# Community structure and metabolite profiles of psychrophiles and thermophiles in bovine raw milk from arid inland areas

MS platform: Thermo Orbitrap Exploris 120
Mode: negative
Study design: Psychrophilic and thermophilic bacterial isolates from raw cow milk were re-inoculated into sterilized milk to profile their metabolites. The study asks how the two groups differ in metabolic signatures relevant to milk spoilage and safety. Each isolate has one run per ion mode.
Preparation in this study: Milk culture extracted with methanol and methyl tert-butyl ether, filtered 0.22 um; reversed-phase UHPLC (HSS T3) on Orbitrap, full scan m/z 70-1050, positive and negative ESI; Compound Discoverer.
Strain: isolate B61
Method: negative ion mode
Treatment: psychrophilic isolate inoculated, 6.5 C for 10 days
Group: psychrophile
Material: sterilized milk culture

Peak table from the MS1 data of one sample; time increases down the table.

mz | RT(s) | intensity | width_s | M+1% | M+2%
932.5408 | 328 | 1.9e4 | 1 | - | -
351.1845 | 328 | 1.7e4 | 2 | - | -
455.2083 | 328 | 1.7e4 | 3 | - | -
164.9276 | 328 | 1.4e4 | 1 | - | -
913.2014 | 328 | 4.9e4 | 3 | - | -
331.2496 | 328 | 2.3e4 | 4 | - | -
600.0441 | 328 | 2.0e4 | 10 | - | -
923.5582 | 328 | 1.9e4 | 2 | - | -
321.1744 | 328 | 1.9e4 | 1 | - | -
606.0326 | 328 | 1.7e4 | 2 | - | -
118.9271 | 328 | 7.6e4 | 8 | - | -
940.5493 | 328 | 4.2e4 | 2 | 53 | -
255.1969 | 328 | 3.4e4 | 6 | - | -
379.2691 | 328 | 2.3e4 | 10 | - | -
152.0356 | 328 | 2.0e4 | 8 | - | -
766.5406 | 328 | 1.8e4 | 3 | - | -
913.5299 | 329 | 1.7e5 | 2 | 50 | 46
225.0255 | 329 | 1.5e5 | 3 | - | -
469.2579 | 329 | 8.1e4 | 3 | 27 | -
489.2138 | 329 | 3.7e4 | 3 | - | -
382.9883 | 329 | 2.4e4 | 24 | - | -
194.8560 | 329 | 2.2e4 | 7 | - | -
327.2545 | 329 | 2.0e4 | 3 | - | -
155.8660 | 329 | 1.8e4 | 3 | - | -
311.1604 | 329 | 1.7e4 | 2 | - | -
361.0813 | 329 | 1.7e4 | 6 | - | -
338.9852 | 329 | 1.6e4 | 2 | - | -
224.0274 | 329 | 1.9e5 | 3 | - | -
285.0657 | 329 | 7.1e4 | 3 | - | -
271.0615 | 329 | 6.2e4 | 2 | - | -
478.0210 | 329 | 3.7e4 | 11 | - | -
404.1050 | 329 | 2.2e4 | 7 | - | -
446.2241 | 329 | 2.1e4 | 4 | - | -
173.0821 | 329 | 2.1e4 | 6 | - | -
279.1639 | 329 | 1.8e4 | 1 | - | -
538.9864 | 329 | 1.8e4 | 3 | - | -
174.8873 | 329 | 1.8e4 | 4 | - | -
865.1837 | 329 | 1.1e5 | 2 | 31 | -
389.1890 | 329 | 7.9e4 | 2 | 25 | -
502.0566 | 329 | 7.6e4 | 23 | - | -
399.0554 | 329 | 4.5e4 | 13 | - | -
341.2336 | 329 | 3.6e4 | 3 | - | -
299.2232 | 329 | 3.3e4 | 15 | - | -
439.2133 | 329 | 2.6e4 | 2 | - | -
479.0187 | 329 | 2.4e4 | 13 | - | -
688.4936 | 329 | 2.2e4 | 3 | - | -
747.5665 | 329 | 2.1e4 | 4 | - | -
127.8976 | 329 | 2.1e4 | 13 | - | -
170.0179 | 329 | 1.8e4 | 3 | - | -
182.9936 | 329 | 1.8e4 | 9 | - | -
503.1002 | 329 | 1.6e4 | 4 | - | -
159.9394 | 329 | 1.4e4 | 4 | - | -
151.0403 | 330 | 1.8e4 | 7 | - | -
111.0454 | 330 | 1.7e4 | 2 | - | -
198.9888 | 330 | 1.7e4 | 4 | - | -
849.6512 | 330 | 1.7e4 | 3 | - | -
116.9218 | 330 | 1.5e4 | 3 | - | -
323.1691 | 330 | 9.2e4 | 6 | - | -
608.4548 | 330 | 2.2e4 | 4 | - | -
773.5351 | 330 | 1.9e4 | 6 | - | -
314.8961 | 330 | 1.8e4 | 2 | - | -
501.0554 | 330 | 1.7e5 | 26 | - | -
714.5096 | 330 | 2.8e4 | 4 | - | -
603.0728 | 330 | 1.8e4 | 4 | - | -
165.0561 | 330 | 1.6e4 | 2 | - | -
510.1732 | 330 | 1.5e4 | 4 | - | -
178.9032 | 330 | 1.4e4 | 4 | - | -
146.9232 | 330 | 1.4e4 | 4 | - | -
111.0202 | 330 | 6.3e4 | 86 | - | -
657.0122 | 330 | 3.2e4 | 22 | - | -
442.1045 | 330 | 3.0e4 | 6 | - | -
276.9321 | 330 | 2.4e4 | 7 | - | -
863.0776 | 330 | 2.2e4 | 2 | - | -
429.1984 | 330 | 2.1e4 | 12 | - | -
243.1969 | 331 | 5.6e4 | 5 | - | -
433.1931 | 331 | 2.7e4 | 12 | - | -
257.2125 | 331 | 2.4e4 | 6 | - | -
727.3248 | 331 | 2.3e4 | 4 | - | -
683.0097 | 331 | 2.2e4 | 8 | - | -
324.1726 | 331 | 1.9e4 | 8 | - | -
503.0780 | 331 | 1.6e5 | 2 | 41 | -
177.0923 | 331 | 1.0e5 | 3 | - | -
487.3434 | 331 | 6.6e4 | 3 | 36 | -
763.1515 | 331 | 3.8e4 | 3 | - | -
417.8439 | 331 | 2.7e4 | 1 | - | -
316.7795 | 331 | 2.5e4 | 4 | - | -
691.3599 | 331 | 2.5e4 | 2 | - | -
288.0451 | 331 | 2.1e4 | 12 | - | -
375.1817 | 331 | 2.0e4 | 1 | - | -
562.0248 | 331 | 1.5e4 | 2 | - | -
379.1563 | 331 | 1.6e5 | 3 | 25 | -
369.1276 | 331 | 1.2e5 | 4 | 18 | 34
645.3274 | 331 | 1.0e5 | 2 | 39 | -
396.1463 | 331 | 7.9e4 | 3 | - | -
419.8416 | 331 | 4.7e4 | 2 | - | -
256.0942 | 331 | 4.1e4 | 15 | - | -
533.3493 | 331 | 3.3e4 | 3 | - | -
459.2024 | 331 | 3.3e4 | 4 | - | -
409.1358 | 331 | 3.1e4 | 2 | - | -
421.8379 | 331 | 2.9e4 | 2 | - | -
851.2517 | 331 | 2.7e4 | 1 | 69 | -
466.0583 | 331 | 2.7e4 | 2 | - | -
112.0519 | 331 | 2.2e4 | 13 | - | -
177.0408 | 331 | 2.1e4 | 2 | - | -
213.0259 | 331 | 2.1e4 | 4 | - | -
788.5456 | 331 | 1.6e4 | 6 | - | -
671.2616 | 332 | 1.9e5 | 3 | 41 | 32
791.2865 | 332 | 1.4e5 | 4 | 57 | 42
217.8542 | 332 | 1.2e5 | 5 | - | -
623.3455 | 332 | 1.0e5 | 2 | 43 | -
451.0866 | 332 | 8.7e4 | 3 | 37 | -
485.1346 | 332 | 7.6e4 | 3 | - | -
191.1080 | 332 | 6.7e4 | 2 | - | -
643.4445 | 332 | 6.5e4 | 2 | 40 | -
441.1266 | 332 | 4.6e4 | 2 | - | -
199.8513 | 332 | 4.4e4 | 8 | - | -
607.1199 | 332 | 4.1e4 | 3 | - | -
318.8878 | 332 | 3.5e4 | 50 | - | -
731.2285 | 332 | 3.0e4 | 4 | 71 | -
215.8771 | 332 | 2.9e4 | 9 | - | -
183.0118 | 332 | 2.8e4 | 3 | - | -
238.0837 | 332 | 2.5e4 | 25 | - | -
507.2044 | 332 | 2.4e4 | 2 | - | -
672.4701 | 332 | 2.2e4 | 6 | - | -
278.1848 | 332 | 2.1e4 | 3 | - | -
196.8855 | 332 | 2.0e4 | 4 | - | -
534.1394 | 332 | 1.8e4 | 10 | - | -
355.2243 | 332 | 1.8e4 | 12 | - | -
555.1781 | 332 | 1.7e4 | 6 | - | -
467.0567 | 332 | 1.5e4 | 4 | - | -
370.2448 | 332 | 1.5e4 | 6 | - | -
200.9864 | 332 | 1.5e4 | 2 | - | -
425.1973 | 332 | 1.6e5 | 6 | 32 | -
644.9611 | 332 | 5.9e4 | 3 | - | -
214.8595 | 332 | 5.3e4 | 7 | - | -
568.2707 | 332 | 4.8e4 | 2 | - | -
774.2771 | 332 | 4.4e4 | 4 | 68 | -
605.0322 | 332 | 4.1e4 | 7 | - | -
395.2122 | 332 | 3.7e4 | 3 | - | -
639.0015 | 332 | 3.0e4 | 24 | - | -
399.0880 | 332 | 2.9e4 | 3 | - | -
183.0301 | 332 | 2.7e4 | 20 | - | -
115.0039 | 332 | 2.5e4 | 42 | - | -
431.1181 | 332 | 2.5e4 | 3 | - | -
461.0076 | 332 | 2.4e4 | 4 | - | -
196.8535 | 332 | 2.2e4 | 3 | - | -
314.8959 | 332 | 2.0e4 | 2 | - | -
762.1352 | 332 | 2.0e4 | 2 | - | -
503.0997 | 332 | 2.0e4 | 2 | - | -
395.1519 | 332 | 1.7e4 | 3 | - | -
356.0194 | 332 | 3.7e4 | 6 | - | -
130.9988 | 332 | 3.3e4 | 39 | - | -
977.2133 | 332 | 2.7e4 | 10 | - | -
535.1990 | 332 | 2.5e4 | 2 | - | -
653.2864 | 332 | 2.5e4 | 3 | - | -
397.1500 | 332 | 2.1e4 | 1 | - | -
904.5378 | 332 | 2.0e4 | 4 | - | -
130.0876 | 333 | 1.1e5 | 25 | - | -
277.1812 | 333 | 1.0e5 | 4 | - | -
386.2551 | 333 | 6.6e4 | 3 | - | -
279.1636 | 333 | 4.6e4 | 2 | - | -
699.1391 | 333 | 3.6e4 | 5 | - | -
721.4221 | 333 | 2.8e4 | 3 | - | -
142.9292 | 333 | 2.6e4 | 12 | - | -
515.0610 | 333 | 1.8e4 | 2 | - | -
439.1290 | 333 | 1.6e4 | 3 | - | -
376.8575 | 333 | 2.3e4 | 5 | - | -
256.0725 | 333 | 2.1e4 | 3 | - | -
464.1053 | 333 | 1.9e4 | 3 | - | -
351.2211 | 333 | 1.2e5 | 2 | - | -
300.2548 | 333 | 4.8e4 | 2 | - | -
257.1762 | 333 | 2.7e4 | 4 | - | -
586.0822 | 333 | 1.8e4 | 4 | - | -
383.1883 | 333 | 1.7e4 | 2 | - | -
229.1093 | 333 | 1.3e4 | 2 | - | -
929.1955 | 333 | 6.5e4 | 3 | 40 | -
599.2218 | 333 | 3.3e4 | 5 | - | -
138.8903 | 333 | 1.5e4 | 5 | - | -
394.1521 | 334 | 5.9e4 | 2 | - | -
281.1255 | 334 | 4.3e4 | 2 | - | -
210.9319 | 334 | 2.3e4 | 4 | - | -
464.1485 | 334 | 2.2e4 | 2 | - | -
377.1617 | 334 | 6.5e4 | 2 | - | -
729.2333 | 334 | 5.6e4 | 2 | - | -
367.1329 | 334 | 5.3e4 | 2 | - | -
643.3337 | 334 | 4.2e4 | 2 | - | -
641.3393 | 334 | 3.6e4 | 1 | - | -
375.2755 | 334 | 3.4e4 | 4 | - | -
849.2570 | 334 | 3.4e4 | 2 | - | -
719.4276 | 334 | 2.0e4 | 2 | - | -
119.0352 | 334 | 1.6e4 | 3 | - | -
669.2669 | 334 | 2.0e5 | 2 | 43 | -
771.2808 | 334 | 1.3e5 | 2 | 50 | 60
427.0775 | 334 | 7.6e4 | 3 | - | -
483.1399 | 334 | 5.8e4 | 2 | - | -
566.2762 | 334 | 3.9e4 | 2 | - | -
597.2268 | 334 | 3.6e4 | 2 | - | -
313.1484 | 334 | 3.2e4 | 3 | - | -
257.2126 | 334 | 2.5e4 | 9 | - | -
531.1189 | 334 | 1.9e4 | 2 | - | -
